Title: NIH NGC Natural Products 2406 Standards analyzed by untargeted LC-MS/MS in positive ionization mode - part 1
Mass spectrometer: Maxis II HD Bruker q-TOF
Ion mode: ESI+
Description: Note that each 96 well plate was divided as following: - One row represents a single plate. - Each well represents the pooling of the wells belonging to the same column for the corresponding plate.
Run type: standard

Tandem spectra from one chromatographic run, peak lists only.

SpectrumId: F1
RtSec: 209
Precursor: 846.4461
mz: [119.0838, 415.2110, 135.0803, 416.2115, 281.1372, 147.0650, 136.0840, 107.0863, 120.0861, 158.0424, 93.0745, 559.2413, 541.2987, 81.0352, 492.2539, 149.0634, 207.1121, 428.1674, 243.1422, 305.2087, 518.2167, 755.2692, 487.7556, 263.1303, 681.6279, 437.1953, 324.1639, 164.0430, 202.0634, 299.1975, 339.1933, 133.0644, 574.2271, 474.2706, 257.0910, 435.2712]
i: [1000, 611, 436, 241, 157, 156, 148, 122, 100, 83, 78, 75, 69, 69, 66, 63, 62, 60, 58, 58, 57, 57, 56, 53, 52, 52, 51, 50, 49, 48, 48, 47, 46, 46, 45, 45]

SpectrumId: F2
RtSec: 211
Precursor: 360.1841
mz: [360.1819, 300.1596, 230.0811, 284.1649, 328.1573, 201.1496, 186.0547, 256.1043, 213.0750, 301.1648, 272.1635, 242.0801, 226.0835, 233.1390, 200.0691, 258.1487, 190.0516, 229.0695, 188.0726, 214.0837, 156.0799, 212.0685, 131.0696, 241.1099, 272.0879, 144.0416, 174.0958, 184.0785, 215.0895, 109.0978, 187.0668, 243.0885, 155.0831, 228.0698, 227.0949, 233.1152]
i: [1000, 379, 344, 172, 154, 150, 115, 110, 103, 98, 88, 83, 76, 73, 73, 70, 67, 59, 58, 58, 57, 57, 57, 52, 51, 51, 50, 49, 46, 44, 43, 42, 41, 40, 39, 39]

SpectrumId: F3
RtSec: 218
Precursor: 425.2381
mz: [315.1956, 347.2196, 297.1872, 135.0795, 79.0211, 149.0959, 163.1123, 137.0954, 207.1376, 109.0650, 93.0703, 298.1854, 287.2016, 107.0840, 269.1902, 121.1000, 316.1973, 97.0658, 161.1340, 208.1385, 147.1162, 131.0852, 203.1057, 81.0702, 161.0944, 348.2310, 95.0841, 111.0431, 329.2127, 136.0848, 145.1011, 117.0697, 79.0566, 255.1758, 119.0860, 123.0824]
i: [1000, 802, 592, 552, 474, 344, 342, 212, 178, 163, 152, 146, 146, 125, 121, 117, 109, 107, 101, 99, 97, 96, 94, 84, 82, 81, 77, 77, 76, 75, 74, 73, 73, 72, 70, 70]

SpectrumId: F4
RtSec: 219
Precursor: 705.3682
mz: [339.1965, 357.2053, 283.1324, 340.1965, 313.1421, 358.2092, 271.1327, 185.0940, 255.1361, 229.1588, 239.1425, 173.0956, 253.1213, 295.1373, 243.1360, 237.1262, 175.1114, 241.1232]
i: [1000, 914, 190, 162, 107, 106, 104, 93, 79, 76, 67, 67, 61, 58, 53, 49, 45, 43]

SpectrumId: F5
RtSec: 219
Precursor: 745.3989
mz: [339.1955, 357.2063, 340.1962, 353.1754, 335.1616, 243.1394, 358.2064, 401.2217, 265.1209, 297.1858, 135.0791, 283.1331, 225.1256, 201.0881, 371.1866, 271.1326, 291.1742, 241.1226, 211.1103, 239.1440, 255.1346, 336.1645, 369.2087, 215.0692, 237.1294, 215.1385, 197.1343, 171.0791, 284.1361, 257.1316, 161.0599, 354.1802, 333.2036, 213.0897]
i: [1000, 760, 219, 160, 146, 121, 109, 91, 91, 80, 78, 77, 77, 73, 71, 69, 67, 65, 62, 60, 59, 58, 58, 56, 54, 53, 53, 51, 50, 50, 46, 45, 43, 40]

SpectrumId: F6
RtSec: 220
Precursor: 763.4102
mz: [339.1959, 357.2069, 371.1833, 353.1747, 243.1381, 340.1995, 372.1903, 255.1393, 257.1163, 283.1304, 358.2094, 203.1046, 237.1273, 215.1036, 225.1269, 215.1434, 171.0785, 211.1108, 297.1889, 229.1240, 359.2235, 279.1370, 253.1203, 309.1861, 244.1405, 241.1204, 189.0897, 185.0987, 355.1859, 95.0483, 201.0910, 311.1616, 307.1579, 254.1332, 159.0812, 265.1244]
i: [1000, 950, 916, 525, 291, 244, 206, 178, 158, 155, 129, 96, 91, 91, 83, 73, 71, 68, 67, 67, 65, 61, 60, 59, 58, 55, 54, 54, 51, 50, 49, 47, 47, 46, 46, 45]

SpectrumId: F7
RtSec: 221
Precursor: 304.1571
mz: [304.1542, 260.0923, 130.0645, 188.0710, 190.0850, 109.0995, 216.0988, 119.0839, 247.0836, 144.0445, 201.0760, 202.0869, 203.0917, 175.0630, 215.1761, 158.0568, 259.2082, 151.0618, 176.0669, 143.0846, 159.1168, 79.0525, 202.0465, 157.0838, 204.1001, 235.0802, 234.0804, 81.0716, 160.1208, 200.0710, 91.0549, 164.0694, 261.0995, 232.0677, 187.1093, 189.0741]
i: [1000, 417, 277, 229, 203, 198, 193, 187, 170, 170, 146, 145, 141, 136, 135, 122, 122, 118, 116, 113, 101, 100, 94, 94, 91, 90, 84, 82, 78, 73, 67, 67, 65, 65, 65, 65]

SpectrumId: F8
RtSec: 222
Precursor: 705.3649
mz: [339.1951, 357.2066, 283.1343, 340.1978, 358.2088, 313.1434, 271.1349, 187.0765, 295.1318, 243.1401, 239.1432, 185.0970, 255.1372, 229.1562]
i: [1000, 655, 190, 138, 129, 86, 85, 63, 60, 57, 53, 53, 51, 47]

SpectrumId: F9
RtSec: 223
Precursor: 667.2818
mz: [667.2794, 302.1293, 579.2629, 121.0651, 580.2656, 303.1361, 304.1277, 581.2677, 130.0860, 232.0544, 147.0461, 250.1441, 304.1031, 119.0499, 190.1203, 305.1193, 236.1246, 390.1451, 103.0533, 625.2667, 273.0887, 312.1576, 348.1294]
i: [1000, 960, 788, 539, 374, 185, 177, 167, 161, 137, 126, 118, 112, 89, 75, 67, 65, 59, 59, 52, 51, 44, 43]

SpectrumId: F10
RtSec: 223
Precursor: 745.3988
mz: [357.2063, 339.1928, 353.1734, 283.1319, 358.2041, 340.2008, 211.1098, 335.1682, 225.1254, 271.1273, 171.0820, 291.1733, 215.1416, 205.0903, 175.0375, 243.0929, 225.0918, 213.0907, 291.1370, 355.1889, 145.0651, 230.1730, 709.3683, 109.0283, 313.1380, 232.1355, 135.0738, 215.1002, 223.1059, 185.1007, 241.1183, 400.1821, 237.1249, 187.0773, 161.0992, 198.0875]
i: [1000, 926, 392, 257, 217, 201, 198, 175, 163, 142, 132, 130, 129, 117, 116, 115, 112, 110, 110, 105, 104, 104, 103, 102, 101, 97, 97, 94, 86, 85, 83, 80, 80, 79, 77, 76]

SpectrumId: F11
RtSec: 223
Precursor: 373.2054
mz: [177.0544, 355.1878, 217.0843, 205.0512, 144.0922, 219.0997, 79.0459, 163.0438, 264.2509, 295.1431, 121.0248, 300.1555, 198.1057, 135.0464, 103.0361, 337.2294, 163.1505, 243.0581, 313.1910, 143.0764, 195.0979, 206.0904, 220.1117, 282.2787, 146.0726, 153.0634, 157.0993, 328.1993, 292.1843, 245.2267, 145.0596, 210.1037, 269.1510, 243.0914, 337.1744, 338.1827]
i: [1000, 851, 354, 287, 267, 189, 189, 167, 166, 151, 147, 146, 143, 139, 137, 133, 128, 127, 125, 125, 125, 122, 113, 110, 108, 107, 105, 103, 102, 101, 99, 95, 95, 94, 92, 91]

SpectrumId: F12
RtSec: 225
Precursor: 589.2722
mz: [501.2513, 302.1319, 589.2686, 502.2521, 503.2484, 232.0554, 304.1252, 245.0597, 98.0614, 547.2599, 303.1339, 234.0357, 246.0700, 305.1138, 233.0611, 116.0681]
i: [1000, 831, 546, 204, 150, 147, 118, 104, 79, 77, 70, 56, 51, 51, 46, 44]

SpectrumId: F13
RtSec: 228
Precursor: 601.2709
mz: [513.2515, 601.2668, 116.0699, 302.1322, 514.2533, 114.0550, 515.2501, 124.0756, 245.0625, 559.2565, 232.0524, 212.1280, 303.1331, 170.0828, 97.0652, 304.1279, 233.0564, 231.0461]
i: [1000, 909, 457, 376, 297, 217, 124, 109, 100, 95, 81, 67, 50, 47, 47, 45, 40, 40]

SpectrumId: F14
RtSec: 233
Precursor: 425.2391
mz: [79.0214, 297.1852, 196.0681, 315.1971, 182.0587, 168.0825, 425.2430, 298.1925, 196.1268, 316.1970, 269.1859, 107.0862, 379.2372, 159.1150, 157.1012, 135.0822, 195.1154, 123.1173, 171.1156, 239.1450, 287.2026, 279.1683, 145.0978]
i: [1000, 300, 138, 138, 120, 113, 84, 78, 70, 66, 66, 65, 63, 55, 51, 46, 45, 44, 43, 43, 42, 41, 41]

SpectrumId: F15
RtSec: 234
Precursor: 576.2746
mz: [533.2508, 576.2711, 534.2567, 368.1832, 231.0774, 150.0550, 136.0402, 262.1802, 230.0660, 153.0789, 154.0839, 202.0359, 170.0472, 138.0609, 205.0718, 423.1913, 152.0698, 151.0631, 382.1386, 244.0597, 369.1905, 355.1233, 251.0910, 311.1162, 329.1889, 349.1582, 424.2027, 535.2684, 165.0665, 124.0723, 246.1132, 283.0759, 381.1796, 178.0908, 232.0846, 517.2410]
i: [1000, 578, 222, 189, 152, 134, 127, 117, 112, 105, 98, 89, 86, 74, 74, 69, 68, 63, 63, 63, 63, 62, 61, 58, 57, 56, 56, 56, 53, 51, 50, 49, 47, 47, 47, 45]

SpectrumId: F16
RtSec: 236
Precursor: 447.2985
mz: [151.1110, 109.1002, 183.1380, 133.1003, 81.0691, 123.1164, 107.0861, 105.0692, 110.1049, 152.1140, 91.0525, 243.1604, 85.0655, 83.0511, 109.0667, 79.0541, 309.1554, 127.1121, 95.0844, 134.0902, 141.0975, 83.0384, 163.0260, 93.0644, 127.0726, 96.0488, 82.0765, 151.0562, 99.0843]
i: [1000, 817, 601, 555, 516, 494, 315, 217, 159, 156, 130, 129, 107, 89, 88, 81, 74, 71, 70, 65, 63, 58, 53, 50, 49, 48, 45, 44, 42]

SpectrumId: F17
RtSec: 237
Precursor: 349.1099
mz: [331.1043, 217.1066, 187.0338, 333.0803, 319.0533, 273.0924, 81.0714, 247.0719, 334.0811, 186.0667, 161.1328, 190.0713, 199.0416, 183.0746, 248.1601, 273.0662, 169.0661, 189.0444, 291.1041, 220.0781, 93.0701, 131.0487, 301.0254, 301.0853, 141.0728, 290.0583, 185.0967, 261.0448, 321.1042, 147.1143, 247.1699, 319.0958, 175.0372, 304.0642, 219.0768, 156.0527]
i: [1000, 861, 850, 821, 749, 626, 623, 623, 621, 591, 580, 540, 540, 529, 516, 514, 508, 500, 487, 471, 452, 447, 409, 406, 390, 359, 353, 350, 350, 342, 340, 321, 318, 313, 297, 270]

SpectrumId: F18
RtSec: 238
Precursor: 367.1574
mz: [299.0918, 148.0514, 243.1021, 284.0596, 241.0511, 267.0646, 163.1480, 271.0995, 268.0689, 252.0484, 300.0959, 253.0492, 224.0567, 299.0538, 171.0843, 256.0653, 76.9477, 147.1161, 198.0692, 213.0574, 283.0579, 108.0291, 133.1040, 81.0668, 293.1057, 252.0210, 163.0429, 191.1751, 100.0489, 200.0461, 123.0478, 123.1218, 105.0696, 137.0384, 269.0751, 137.0911]
i: [1000, 441, 244, 199, 197, 189, 156, 151, 141, 135, 122, 118, 109, 107, 99, 96, 89, 89, 87, 84, 82, 81, 79, 75, 73, 70, 70, 70, 69, 67, 65, 65, 60, 57, 57, 56]

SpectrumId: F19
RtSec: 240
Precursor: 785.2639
mz: [393.1330, 363.1221, 335.1272, 394.1367, 336.1317, 364.1263, 337.0717, 307.1328]
i: [1000, 263, 255, 214, 63, 61, 49, 41]

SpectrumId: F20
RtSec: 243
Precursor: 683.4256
mz: [341.3043, 267.2688, 359.3157, 342.3094, 95.0853, 109.1012, 285.2791, 268.2749, 85.1015, 145.0492, 360.3210, 91.0397, 163.0591, 97.1010, 111.1163, 85.0283, 83.0859]
i: [1000, 589, 565, 171, 126, 110, 93, 91, 87, 74, 62, 59, 54, 48, 46, 45, 40]

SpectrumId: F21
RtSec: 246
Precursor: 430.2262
mz: [430.2215, 300.1617, 328.1551, 360.1808, 342.1701, 230.0799, 284.1650, 201.1518, 215.0919, 244.0945, 256.0949, 200.0709, 229.0735, 283.1540, 231.0852, 316.1564, 272.0900, 190.0494, 216.0678, 214.0832, 361.1848, 228.0965, 301.1681, 258.0713, 284.0918, 258.1088, 343.1726, 215.1654, 188.0706, 285.1720, 131.0738, 233.1401, 361.1504, 160.0744, 286.1440, 329.1590]
i: [1000, 281, 232, 201, 137, 136, 134, 80, 71, 67, 64, 57, 53, 51, 48, 47, 44, 42, 41, 34, 32, 31, 28, 28, 27, 26, 26, 25, 25, 24, 23, 23, 23, 23, 22, 21]

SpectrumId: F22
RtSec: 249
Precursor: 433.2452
mz: [433.2488, 363.1971, 345.1879, 212.0657, 328.1562, 230.0794, 201.1524, 213.0789, 300.1593, 283.1576, 226.0859, 229.0740, 258.0771, 185.0765, 284.1683, 319.1748, 233.1415, 268.1338, 299.1544, 228.1711, 214.0891, 227.1725, 303.1835, 244.0994, 202.0867, 370.2099, 158.0568, 184.0780, 229.1419, 301.1626, 243.0873, 243.2201, 285.1679, 188.0695, 123.1143, 143.0729]
i: [1000, 122, 107, 88, 70, 67, 64, 57, 56, 51, 49, 43, 42, 34, 34, 33, 32, 30, 27, 25, 24, 23, 23, 22, 21, 21, 21, 21, 20, 19, 19, 19, 17, 16, 16, 16]

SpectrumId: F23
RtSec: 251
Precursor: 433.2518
mz: [433.2566, 213.0685, 230.0808, 283.1553, 182.1076, 251.1558, 309.2841, 369.2180, 130.0755, 420.8651, 229.1184, 155.0660, 307.1160, 159.0828, 347.1423, 121.0978, 207.1237, 211.1467, 261.1080, 265.1248, 79.0167, 255.1456, 345.1973, 147.0407, 312.2964, 414.2351, 265.0727, 415.3197, 123.0956, 291.1816, 301.2018, 212.0686, 261.2159, 313.3016, 256.1002, 197.0955]
i: [1000, 111, 101, 93, 87, 75, 72, 69, 65, 65, 63, 63, 60, 54, 54, 52, 51, 51, 51, 48, 47, 46, 45, 42, 41, 40, 40, 39, 39, 38, 38, 38, 38, 38, 38, 34]

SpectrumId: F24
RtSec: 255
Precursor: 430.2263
mz: [430.2215, 300.1570, 360.1811, 328.1579, 230.0819, 284.1629, 201.1519, 342.1699, 283.1541, 244.0957, 79.0216, 301.1651, 216.0685, 271.0927, 273.1002, 272.0837, 370.2009, 226.0861, 212.0702, 316.1511, 217.0811, 300.1205, 215.0979, 214.0854, 202.0877, 145.0919, 200.0721, 298.1101, 95.0842, 229.1505, 270.1209, 190.0498, 202.1563, 343.1742, 329.1557, 171.0677]
i: [1000, 165, 132, 129, 78, 75, 72, 57, 51, 50, 48, 48, 43, 35, 29, 29, 29, 28, 28, 27, 26, 25, 25, 23, 22, 22, 22, 21, 21, 19, 19, 19, 19, 18, 18, 17]

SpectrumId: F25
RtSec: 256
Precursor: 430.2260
mz: [430.2221, 300.1614, 328.1548, 284.1658, 342.1726, 244.0933, 360.1783, 79.0201, 230.0786, 201.1478, 298.1068, 316.1562, 212.0697, 213.0791, 301.1643, 256.0984, 226.0841, 329.1627, 214.0839, 233.1438, 231.0828, 271.1591, 109.0997, 370.2007, 190.0477, 229.0801, 283.1535, 386.1610, 243.0904, 131.0723, 343.1779, 284.0909, 202.1523, 188.0741, 186.0592, 172.1174]
i: [1000, 137, 106, 101, 99, 81, 72, 71, 70, 63, 50, 48, 46, 46, 43, 42, 39, 38, 37, 36, 35, 35, 33, 33, 33, 33, 32, 32, 32, 31, 29, 27, 27, 25, 25, 25]

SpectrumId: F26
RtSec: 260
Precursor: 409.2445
mz: [79.0219, 119.0900, 299.1974, 95.0873, 138.0264, 121.1027, 107.0827, 169.1027, 332.2334, 125.9427, 130.0786, 233.1473, 197.1432, 272.9380, 131.0889, 137.0218, 80.0157, 137.0551, 243.1443, 144.0943, 237.0896, 331.2242, 202.1663, 272.0572, 81.0130, 221.1372, 300.2070, 143.0829]
i: [1000, 181, 158, 124, 87, 76, 72, 72, 66, 61, 59, 58, 54, 51, 50, 48, 46, 45, 44, 43, 43, 43, 43, 43, 43, 42, 42, 41]

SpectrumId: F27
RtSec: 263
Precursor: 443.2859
mz: [79.0201, 328.1534, 365.2622, 109.1015, 171.1189, 105.0638, 313.1499, 95.0854, 217.1956, 159.1163]
i: [1000, 96, 61, 55, 55, 51, 48, 44, 42, 41]

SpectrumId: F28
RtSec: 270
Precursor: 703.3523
mz: [409.1285, 337.0708, 391.1184, 307.0597, 703.3480, 279.0647, 410.1293, 251.0710, 379.1175, 338.0774, 308.0647, 392.1218, 685.3358, 277.2151, 309.0761, 336.0682, 351.1162, 427.1437, 351.0821, 686.3425, 199.0777, 320.0682, 280.0694, 95.0857, 151.1124]
i: [1000, 708, 623, 426, 327, 322, 175, 157, 154, 153, 140, 132, 130, 103, 99, 89, 69, 66, 56, 49, 47, 43, 42, 42, 41]

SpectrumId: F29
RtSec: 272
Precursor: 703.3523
mz: [409.1302, 337.0693, 391.1184, 279.0674, 307.0602, 703.3525, 410.1282, 251.0657, 308.0586, 392.1221, 409.0809, 338.0836, 685.3337, 336.0646, 379.1185, 380.1279, 309.0812, 151.1114, 280.0687, 277.2198, 351.1147, 321.0779, 294.0557, 361.1031, 252.0726, 281.0755, 148.0434, 322.0454, 241.0487, 579.2194, 265.0494, 135.1227, 248.0333, 351.0784, 364.1190]
i: [1000, 810, 436, 396, 345, 299, 202, 175, 140, 131, 119, 118, 114, 112, 112, 86, 82, 80, 78, 74, 68, 63, 60, 57, 55, 48, 47, 45, 44, 44, 44, 42, 42, 41, 40]

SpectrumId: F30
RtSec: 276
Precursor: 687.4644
mz: [355.2246, 373.2340, 334.0431, 356.2327, 407.1198, 335.0430, 391.1230, 349.0710, 392.1303]
i: [1000, 554, 181, 173, 107, 56, 47, 42, 41]
